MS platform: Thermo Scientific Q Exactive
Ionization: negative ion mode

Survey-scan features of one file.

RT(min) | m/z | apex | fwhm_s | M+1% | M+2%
8.84 | 218.006 | 1.5e5 | 52 | - | -
8.84 | 323.028 | 1.2e5 | 11 | 10 | -
8.84 | 114.934 | 8.9e4 | 24 | - | -
8.84 | 161.936 | 4.9e4 | 16 | - | -
8.84 | 142.925 | 4.2e4 | 11 | - | -
8.85 | 117.929 | 1.8e5 | 27 | - | -
8.85 | 156.945 | 4.2e4 | 17 | - | -
8.86 | 140.964 | 2.3e5 | 5 | - | -
8.86 | 97.931 | 3.7e4 | 17 | - | -
8.87 | 141.071 | 2.9e5 | 6 | - | -
8.87 | 174.992 | 2.8e5 | 61 | - | -
8.87 | 221.060 | 4.6e4 | 14 | - | -
8.87 | 83.049 | 4.5e4 | 11 | - | -
8.88 | 299.006 | 8.8e4 | 51 | - | -
8.88 | 613.140 | 6.5e4 | 7 | 24 | -
8.88 | 236.953 | 4.8e4 | 20 | - | -
8.88 | 187.905 | 3.8e4 | 22 | - | -
8.89 | 118.927 | 4.7e4 | 21 | - | -
8.91 | 134.895 | 2.6e5 | 34 | - | -
8.92 | 148.906 | 9.2e4 | 8 | - | -
8.94 | 587.029 | 4.2e4 | 6 | - | -
8.94 | 593.049 | 3.3e4 | 8 | - | -
8.95 | 140.963 | 2.9e5 | 11 | - | -
8.96 | 565.048 | 2.4e5 | 8 | 22 | 10
8.96 | 571.068 | 2.4e5 | 8 | 9 | -
8.96 | 568.058 | 8.1e4 | 7 | - | -
8.96 | 252.486 | 5.8e4 | 6 | - | -
8.96 | 256.996 | 4.3e4 | 35 | - | -
8.97 | 136.892 | 8.6e4 | 28 | - | -
8.97 | 132.982 | 4.5e4 | 49 | - | -
9.01 | 165.019 | 2.1e5 | 15 | 9 | -
9.02 | 148.906 | 6.4e4 | 29 | - | -
9.04 | 205.072 | 1.2e5 | 11 | - | -
9.06 | 161.045 | 2.5e5 | 13 | 8 | -
9.07 | 98.972 | 2.2e5 | 10 | - | -
9.08 | 96.976 | 2.0e5 | 20 | - | -
9.09 | 129.019 | 2.4e5 | 21 | - | -
9.09 | 173.045 | 1.3e5 | 171 | - | -
9.09 | 304.061 | 6.2e4 | 6 | - | -
9.09 | 156.997 | 5.2e4 | 16 | - | -
9.09 | 280.957 | 4.8e4 | 29 | - | -
9.11 | 131.035 | 2.3e5 | 10 | - | -
9.11 | 191.056 | 9.5e4 | 19 | - | -
9.11 | 297.107 | 4.4e4 | 6 | - | -
9.12 | 198.954 | 7.2e4 | 33 | - | -
9.12 | 410.563 | 4.3e4 | 6 | 35 | -
9.12 | 123.027 | 3.9e4 | 18 | - | -
9.13 | 189.040 | 7.8e4 | 24 | - | -
9.13 | 354.061 | 3.2e4 | 5 | - | -
9.14 | 118.023 | 3.5e4 | 13 | - | -
9.16 | 177.040 | 6.4e4 | 24 | - | -
9.17 | 141.071 | 2.0e5 | 6 | - | -
9.17 | 175.025 | 1.3e5 | 17 | - | -
9.19 | 172.958 | 1.7e5 | 165 | - | -
9.19 | 448.004 | 1.1e5 | 9 | - | -
9.19 | 193.026 | 8.0e4 | 4 | - | -
9.19 | 195.906 | 6.5e4 | 38 | - | -
9.19 | 168.043 | 3.8e4 | 12 | - | -
9.19 | 115.921 | 3.7e4 | 41 | - | -
9.20 | 83.049 | 4.1e4 | 7 | - | -
9.20 | 259.022 | 3.5e4 | 11 | - | -
9.21 | 148.033 | 4.4e4 | 18 | - | -
9.21 | 83.001 | 3.6e4 | 10 | - | -
9.22 | 154.947 | 8.4e4 | 162 | - | -
9.23 | 141.070 | 1.9e5 | 4 | - | -
9.24 | 179.038 | 1.8e5 | 42 | - | -
9.25 | 95.980 | 5.1e4 | 55 | - | -
9.26 | 140.963 | 2.0e5 | 12 | - | -
9.26 | 76.970 | 6.1e4 | 132 | - | -
9.27 | 240.871 | 3.6e4 | 13 | - | -
9.28 | 164.021 | 4.5e4 | 10 | - | -
9.28 | 282.958 | 4.1e4 | 2 | - | -
9.29 | 505.978 | 1.8e5 | 5 | 9 | -
9.29 | 205.035 | 1.3e5 | 14 | - | -
9.29 | 260.976 | 6.6e4 | 5 | - | -
9.29 | 252.988 | 5.2e4 | 5 | - | -
9.30 | 166.975 | 3.4e5 | 7 | - | -
9.30 | 173.009 | 1.3e5 | 5 | - | -
9.30 | 293.997 | 9.7e4 | 2 | - | -
9.30 | 337.040 | 5.9e4 | 2 | - | -
9.30 | 235.046 | 5.0e4 | 12 | - | -
9.30 | 163.025 | 4.5e4 | 10 | - | -
9.30 | 298.931 | 4.4e4 | 4 | - | -
9.30 | 196.036 | 4.3e4 | 7 | - | -
9.30 | 322.044 | 4.1e4 | 7 | - | -
9.31 | 97.000 | 3.2e5 | 4 | - | -
9.31 | 336.887 | 8.6e4 | 5 | - | -
9.31 | 186.992 | 7.0e4 | 4 | - | -
9.31 | 162.893 | 4.2e4 | 18 | - | -
9.31 | 159.894 | 3.7e4 | 8 | - | -
9.32 | 156.998 | 7.7e4 | 69 | - | -
9.32 | 217.016 | 4.5e4 | 6 | - | -
9.32 | 314.880 | 3.4e4 | 3 | - | -
9.33 | 269.910 | 1.5e5 | 3 | - | -
9.33 | 287.921 | 1.4e5 | 5 | - | -
9.33 | 267.952 | 1.1e5 | 3 | - | -
9.33 | 266.900 | 1.1e5 | 4 | - | -
9.33 | 152.986 | 1.0e5 | 6 | - | -
9.33 | 282.953 | 1.0e5 | 4 | - | -
9.33 | 284.911 | 8.6e4 | 5 | - | -
9.33 | 264.942 | 7.0e4 | 4 | - | -
9.33 | 191.104 | 6.1e4 | 7 | - | -
9.33 | 161.009 | 5.0e4 | 7 | - | -
9.33 | 114.020 | 4.4e4 | 5 | - | -
9.33 | 355.978 | 3.6e4 | 4 | - | -
9.33 | 167.978 | 3.5e4 | 4 | - | -
9.33 | 225.004 | 3.4e4 | 19 | - | -
9.34 | 158.916 | 1.2e5 | 3 | - | -
9.34 | 285.963 | 1.2e5 | 4 | - | -
9.34 | 289.010 | 1.1e5 | 8 | - | -
9.34 | 194.927 | 6.2e4 | 3 | - | -
9.34 | 178.922 | 5.4e4 | 3 | - | -
9.34 | 292.020 | 3.8e4 | 7 | - | -
9.35 | 585.047 | 1.6e5 | 7 | - | -
9.35 | 174.988 | 1.0e5 | 6 | - | -
9.35 | 338.066 | 9.4e4 | 7 | - | -
9.35 | 523.998 | 7.8e4 | 9 | - | -
9.35 | 383.949 | 5.9e4 | 8 | - | -
9.35 | 219.012 | 3.7e4 | 5 | - | -
9.36 | 267.962 | 6.7e4 | 5 | - | -
9.36 | 210.992 | 6.4e4 | 9 | - | -
9.36 | 118.999 | 3.4e4 | 11 | - | -
9.37 | 285.972 | 2.2e5 | 9 | - | -
9.37 | 296.982 | 1.8e5 | 12 | - | -
9.37 | 582.036 | 6.0e4 | 6 | - | -
9.37 | 220.943 | 5.9e4 | 4 | - | -
9.37 | 191.105 | 4.0e4 | 11 | - | -
9.37 | 296.056 | 3.5e4 | 8 | - | -
9.38 | 195.033 | 2.4e5 | 4 | - | -
9.38 | 325.184 | 1.8e5 | 69 | - | -
9.38 | 282.962 | 1.7e5 | 10 | - | -
9.38 | 410.563 | 1.0e5 | 5 | 45 | -
9.38 | 96.991 | 6.7e4 | 4 | - | -
9.38 | 293.958 | 5.8e4 | 6 | - | -
9.38 | 295.986 | 5.1e4 | 6 | - | -
9.38 | 264.952 | 4.9e4 | 6 | - | -
9.38 | 114.020 | 4.4e4 | 2 | - | -
9.38 | 496.108 | 3.3e4 | 6 | - | -
9.39 | 96.983 | 7.9e4 | 9 | - | -
9.39 | 186.965 | 7.6e4 | 11 | - | -
9.39 | 380.939 | 4.8e4 | 8 | - | -
9.39 | 96.987 | 4.4e4 | 2 | - | -
9.40 | 73.029 | 3.2e5 | 6 | - | -
9.40 | 236.903 | 1.3e5 | 46 | - | -
9.40 | 138.980 | 6.2e4 | 13 | - | -
9.40 | 292.762 | 4.8e4 | 10 | - | -
9.40 | 296.895 | 4.5e4 | 7 | - | -
9.41 | 398.886 | 1.8e5 | 10 | - | -
9.41 | 122.966 | 4.1e4 | 11 | - | -
9.41 | 326.187 | 3.5e4 | 9 | - | -
9.42 | 140.977 | 2.3e5 | 22 | - | -
9.42 | 98.956 | 2.2e5 | 24 | - | -
9.42 | 512.822 | 2.0e5 | 11 | - | -
9.42 | 586.853 | 1.8e5 | 9 | - | -
9.42 | 265.042 | 9.7e4 | 9 | - | -
9.42 | 175.946 | 9.1e4 | 20 | - | -
9.42 | 116.983 | 7.3e4 | 16 | - | -
9.42 | 114.020 | 4.6e4 | 3 | - | -
9.42 | 546.930 | 4.0e4 | 5 | - | -
9.42 | 290.948 | 4.0e4 | 9 | - | -
9.43 | 159.965 | 3.4e5 | 25 | - | -
9.43 | 334.879 | 2.3e5 | 19 | - | -
9.43 | 414.846 | 1.6e5 | 9 | - | -
9.43 | 510.858 | 1.6e5 | 19 | - | -
9.43 | 496.863 | 1.5e5 | 13 | - | -
9.43 | 139.980 | 6.4e4 | 14 | - | -
9.43 | 500.971 | 6.4e4 | 7 | - | -
9.43 | 397.889 | 6.1e4 | 8 | - | -
9.43 | 300.909 | 5.4e4 | 8 | - | -
9.43 | 280.909 | 4.8e4 | 28 | - | -
9.43 | 782.807 | 4.3e4 | 5 | - | -
9.43 | 316.869 | 3.5e4 | 5 | - | -
9.43 | 209.030 | 3.3e4 | 12 | - | -
9.43 | 363.019 | 3.2e4 | 5 | - | -
9.43 | 432.856 | 3.2e4 | 21 | - | -
9.44 | 294.927 | 1.5e5 | 10 | - | -
9.44 | 608.836 | 1.1e5 | 18 | - | -
9.44 | 684.830 | 8.2e4 | 9 | - | -
9.44 | 278.949 | 7.8e4 | 9 | - | -
9.44 | 198.983 | 7.2e4 | 17 | - | -
9.44 | 644.907 | 6.7e4 | 17 | - | -
9.44 | 132.946 | 5.4e4 | 9 | - | -
9.44 | 392.904 | 4.3e4 | 7 | - | -
9.44 | 360.876 | 4.2e4 | 3 | - | -
9.45 | 202.932 | 1.2e5 | 14 | - | -
9.45 | 610.799 | 1.1e5 | 13 | - | -
9.45 | 195.950 | 7.0e4 | 10 | - | -
9.45 | 201.936 | 3.6e4 | 6 | - | -
9.46 | 87.009 | 1.8e5 | 5 | - | -
9.46 | 97.974 | 1.8e5 | 2 | - | -
9.46 | 232.902 | 5.4e4 | 17 | - | -
9.46 | 458.853 | 5.4e4 | 12 | - | -
9.46 | 97.959 | 4.6e4 | 19 | - | -
9.46 | 180.033 | 4.1e4 | 10 | - | -
9.47 | 362.051 | 7.0e4 | 6 | - | -
9.47 | 706.812 | 5.1e4 | 9 | - | -
9.47 | 179.976 | 4.9e4 | 18 | - | -
9.47 | 742.883 | 4.3e4 | 9 | - | -
9.47 | 330.879 | 3.6e4 | 16 | - | -
9.48 | 423.161 | 4.2e4 | 9 | - | -
9.48 | 495.866 | 4.1e4 | 2 | - | -
9.48 | 538.818 | 3.2e4 | 9 | - | -
9.49 | 425.080 | 1.0e5 | 9 | - | -
9.49 | 409.145 | 5.2e4 | 16 | - | -
9.49 | 218.932 | 3.8e4 | 10 | - | -
9.51 | 194.860 | 2.4e5 | 12 | - | -
9.51 | 195.034 | 1.6e5 | 5 | - | -
9.51 | 118.927 | 4.6e4 | 5 | - | -
9.51 | 196.932 | 4.3e4 | 10 | - | -
9.51 | 97.976 | 3.6e4 | 11 | - | -
9.53 | 141.070 | 1.6e5 | 11 | - | -
9.53 | 156.998 | 7.8e4 | 17 | - | -
9.54 | 73.029 | 3.2e5 | 6 | - | -
9.54 | 196.984 | 1.2e5 | 8 | - | -
9.54 | 135.895 | 4.3e4 | 10 | - | -
9.54 | 180.883 | 4.3e4 | 11 | - | -
9.55 | 129.056 | 3.6e5 | 10 | - | -
9.55 | 99.926 | 1.9e5 | 9 | - | -
9.56 | 198.893 | 3.6e5 | 12 | 8 | -
9.56 | 87.009 | 1.9e5 | 4 | - | -
9.56 | 294.825 | 4.8e4 | 6 | - | -
9.56 | 276.851 | 3.8e4 | 6 | - | -
9.57 | 134.895 | 3.1e5 | 13 | - | -
9.57 | 179.884 | 1.8e5 | 12 | 11 | -
9.57 | 294.871 | 1.3e5 | 9 | - | -
9.57 | 114.934 | 1.2e5 | 14 | - | -
9.57 | 136.892 | 1.0e5 | 12 | - | -
9.57 | 176.890 | 8.0e4 | 13 | - | -
9.57 | 180.900 | 5.6e4 | 11 | - | -
9.57 | 118.927 | 4.9e4 | 12 | - | -
9.57 | 226.830 | 4.7e4 | 12 | - | -
9.57 | 289.115 | 4.3e4 | 8 | - | -
9.57 | 269.910 | 3.7e4 | 10 | - | -
9.58 | 160.935 | 2.3e5 | 16 | - | -
9.58 | 159.939 | 1.2e5 | 14 | - | -
9.58 | 161.913 | 5.0e4 | 10 | - | -
9.58 | 532.840 | 5.0e4 | 36 | - | -
9.58 | 173.118 | 3.2e4 | 17 | - | -
9.58 | 117.929 | 2.2e5 | 15 | - | -
9.58 | 174.934 | 6.0e4 | 14 | - | -
9.58 | 211.001 | 3.7e4 | 8 | - | -
9.59 | 87.009 | 2.2e5 | 3 | - | -
9.59 | 177.012 | 5.7e4 | 12 | - | -
9.59 | 354.838 | 3.8e4 | 8 | - | -
9.61 | 274.872 | 6.5e4 | 26 | - | -
9.61 | 294.862 | 3.2e4 | 11 | - | -
9.62 | 115.921 | 7.5e4 | 13 | - | -
9.62 | 292.915 | 5.5e4 | 12 | - | -
9.62 | 140.963 | 1.6e5 | 3 | - | -
9.62 | 196.886 | 1.2e5 | 7 | - | -
9.64 | 105.955 | 3.9e4 | 8 | - | -
9.65 | 194.927 | 7.5e4 | 12 | - | -
9.66 | 630.817 | 3.8e4 | 11 | - | -
9.67 | 402.995 | 3.8e5 | 5 | 10 | -
9.67 | 289.010 | 3.5e5 | 5 | 21 | -
9.67 | 582.036 | 2.1e5 | 6 | 27 | -
9.67 | 141.070 | 1.4e5 | 6 | - | -
9.67 | 292.020 | 1.1e5 | 4 | - | -
9.67 | 175.025 | 8.9e4 | 6 | - | -
9.67 | 601.009 | 3.6e4 | 6 | - | -
9.67 | 300.001 | 3.2e4 | 6 | - | -
9.68 | 584.043 | 7.1e4 | 5 | - | -
9.68 | 323.028 | 4.9e4 | 4 | - | -
9.68 | 290.515 | 4.2e4 | 7 | - | -
9.68 | 262.032 | 3.7e4 | 8 | - | -
9.69 | 78.981 | 2.8e5 | 7 | - | -
9.69 | 265.042 | 1.6e5 | 9 | - | -
9.69 | 113.024 | 1.3e5 | 18 | - | -
9.69 | 259.022 | 7.2e4 | 10 | - | -
9.73 | 254.959 | 1.1e5 | 22 | - | -
9.74 | 138.971 | 5.7e4 | 61 | - | -
9.75 | 603.965 | 3.0e5 | 8 | 12 | -
9.75 | 252.490 | 3.0e5 | 6 | - | -
9.75 | 527.970 | 2.2e5 | 10 | 12 | -
9.75 | 625.947 | 1.1e5 | 8 | - | -
9.75 | 293.486 | 8.7e4 | 7 | 20 | -
9.75 | 505.622 | 4.9e4 | 4 | - | -
9.75 | 723.924 | 4.5e4 | 9 | - | -
9.76 | 263.475 | 1.6e5 | 10 | 22 | -
9.76 | 312.464 | 8.5e4 | 8 | - | -
9.76 | 587.978 | 7.4e4 | 8 | - | -
9.76 | 701.942 | 5.2e4 | 8 | - | -
9.76 | 339.200 | 3.4e4 | 29 | - | -
9.76 | 252.992 | 3.3e4 | 8 | - | -
9.77 | 98.974 | 3.6e5 | 18 | - | -
9.77 | 141.071 | 1.7e5 | 8 | - | -
9.77 | 506.352 | 5.2e4 | 8 | - | -
9.77 | 83.049 | 4.1e4 | 13 | - | -
9.77 | 301.475 | 4.0e4 | 7 | - | -
9.77 | 352.890 | 3.5e4 | 24 | - | -
9.78 | 156.998 | 7.8e4 | 13 | - | -
9.78 | 97.001 | 5.4e4 | 8 | - | -
9.78 | 505.628 | 3.5e4 | 5 | - | -
9.79 | 105.955 | 3.3e4 | 17 | - | -
9.82 | 273.002 | 3.8e5 | 8 | 7 | -
9.82 | 370.978 | 9.5e4 | 6 | - | -
9.82 | 279.022 | 5.0e4 | 8 | - | -
9.82 | 135.051 | 3.5e4 | 27 | - | -
9.83 | 78.981 | 1.7e5 | 4 | - | -
9.83 | 314.880 | 4.3e4 | 21 | - | -
9.84 | 78.936 | 2.1e5 | 4 | - | -
9.84 | 140.963 | 1.8e5 | 2 | - | -
9.84 | 83.001 | 4.3e4 | 32 | - | -
9.84 | 378.886 | 3.5e4 | 28 | - | -
9.85 | 254.913 | 3.7e5 | 37 | - | -
9.85 | 402.011 | 9.7e4 | 9 | - | -
9.86 | 83.050 | 3.6e4 | 10 | - | -
9.87 | 97.001 | 3.8e5 | 2 | - | -
9.87 | 78.936 | 1.9e5 | 2 | - | -
9.87 | 140.963 | 1.8e5 | 2 | - | -
9.87 | 156.998 | 7.8e4 | 2 | - | -
9.89 | 336.887 | 8.1e4 | 44 | - | -
9.89 | 434.864 | 4.8e4 | 26 | - | -
9.91 | 164.021 | 5.8e4 | 29 | - | -
9.91 | 105.955 | 3.7e4 | 22 | - | -
9.94 | 156.998 | 8.1e4 | 6 | - | -
9.95 | 97.001 | 2.3e5 | 3 | - | -
9.95 | 136.965 | 3.3e4 | 18 | - | -
9.98 | 96.939 | 3.8e5 | 7 | - | -
9.99 | 497.971 | 4.6e4 | 19 | - | -
10.00 | 97.000 | 3.7e5 | 7 | - | -
10.00 | 95.976 | 4.6e4 | 42 | - | -
10.01 | 378.012 | 1.0e5 | 24 | - | -
10.02 | 294.993 | 1.2e5 | 27 | - | -
10.02 | 475.989 | 5.7e4 | 19 | - | -
10.02 | 234.914 | 4.5e4 | 29 | - | -
10.03 | 96.939 | 3.2e5 | 3 | - | -
10.06 | 242.200 | 5.0e4 | 12 | - | -
10.06 | 168.113 | 4.0e4 | 13 | - | -
10.07 | 141.070 | 1.8e5 | 10 | - | -
10.07 | 442.017 | 9.7e4 | 13 | - | -
10.08 | 122.985 | 1.7e5 | 26 | - | -
10.10 | 96.939 | 2.5e5 | 6 | - | -
10.10 | 156.998 | 8.4e4 | 11 | - | -
10.10 | 425.146 | 3.2e4 | 17 | - | -
10.11 | 399.994 | 4.9e4 | 29 | - | -
10.13 | 667.064 | 1.0e5 | 10 | 24 | 50
10.14 | 324.083 | 5.5e4 | 23 | - | -
10.15 | 97.000 | 2.9e5 | 3 | - | -
10.15 | 305.069 | 2.4e5 | 11 | - | -
10.15 | 334.026 | 4.0e4 | 8 | - | -
10.16 | 333.028 | 7.7e4 | 11 | - | -
10.16 | 252.924 | 5.4e4 | 36 | - | -
10.16 | 259.022 | 5.2e4 | 8 | - | -
10.16 | 362.039 | 5.0e4 | 27 | - | -
10.16 | 387.117 | 3.3e4 | 11 | - | -
10.17 | 140.963 | 1.8e5 | 8 | - | -
10.17 | 244.084 | 5.9e4 | 24 | - | -
10.17 | 213.086 | 3.3e4 | 30 | - | -
10.17 | 504.943 | 3.3e4 | 8 | - | -
10.18 | 132.086 | 9.1e4 | 30 | - | -
10.18 | 305.570 | 5.4e4 | 9 | - | -
10.18 | 240.977 | 4.8e4 | 10 | - | -
10.20 | 97.000 | 2.4e5 | 11 | - | -
10.20 | 134.866 | 4.7e4 | 171 | - | -
10.20 | 242.202 | 3.8e4 | 10 | - | -
10.20 | 167.973 | 3.6e4 | 21 | - | -
10.21 | 402.995 | 1.8e5 | 11 | 11 | -
10.21 | 156.998 | 8.2e4 | 12 | - | -
10.22 | 241.959 | 4.3e4 | 25 | - | -
10.27 | 141.071 | 1.8e5 | 9 | - | -
10.29 | 140.964 | 1.5e5 | 4 | - | -
10.31 | 243.010 | 4.3e4 | 276 | - | -
10.32 | 78.981 | 7.6e4 | 10 | - | -
10.33 | 173.104 | 2.6e5 | 29 | - | -
10.34 | 83.001 | 4.4e4 | 18 | - | -
10.36 | 96.960 | 3.3e5 | 4 | - | -
10.39 | 140.963 | 1.9e5 | 17 | - | -
10.40 | 156.998 | 7.9e4 | 4 | - | -
10.40 | 203.092 | 3.6e4 | 250 | - | -
10.45 | 96.960 | 2.7e5 | 3 | - | -
10.45 | 97.001 | 1.6e5 | 6 | - | -
10.45 | 652.171 | 5.3e4 | 9 | - | -
10.46 | 96.939 | 1.6e5 | 15 | - | -
10.48 | 96.960 | 2.4e5 | 6 | - | -
10.48 | 140.964 | 1.8e5 | 6 | - | -
10.48 | 156.998 | 7.9e4 | 4 | - | -
10.49 | 78.937 | 6.0e4 | 9 | - | -
10.51 | 179.038 | 1.8e5 | 48 | - | -
10.51 | 195.906 | 6.7e4 | 60 | - | -
10.55 | 535.084 | 7.0e4 | 9 | - | -
10.55 | 236.953 | 4.4e4 | 33 | - | -
10.55 | 177.077 | 3.8e4 | 187 | - | -
10.56 | 667.064 | 3.0e5 | 10 | 24 | -
10.56 | 612.148 | 2.6e5 | 10 | - | -
10.56 | 613.139 | 8.6e4 | 12 | 26 | -
10.56 | 764.050 | 3.2e4 | 9 | - | -
10.57 | 156.998 | 7.9e4 | 6 | - | -
10.58 | 159.939 | 4.9e4 | 27 | - | -
10.58 | 333.531 | 4.8e4 | 10 | - | -
10.59 | 333.029 | 2.9e5 | 9 | - | -
10.59 | 96.960 | 2.1e5 | 2 | - | -
10.59 | 669.059 | 1.5e5 | 10 | - | -
10.59 | 334.026 | 1.2e5 | 10 | 24 | -
10.59 | 306.067 | 5.8e4 | 10 | 24 | -
10.59 | 306.040 | 4.5e4 | 15 | - | -
10.59 | 613.151 | 3.7e4 | 11 | - | -
10.60 | 136.863 | 3.8e4 | 3 | - | -
10.63 | 633.126 | 7.0e4 | 13 | - | -
10.63 | 103.957 | 6.9e4 | 26 | - | -
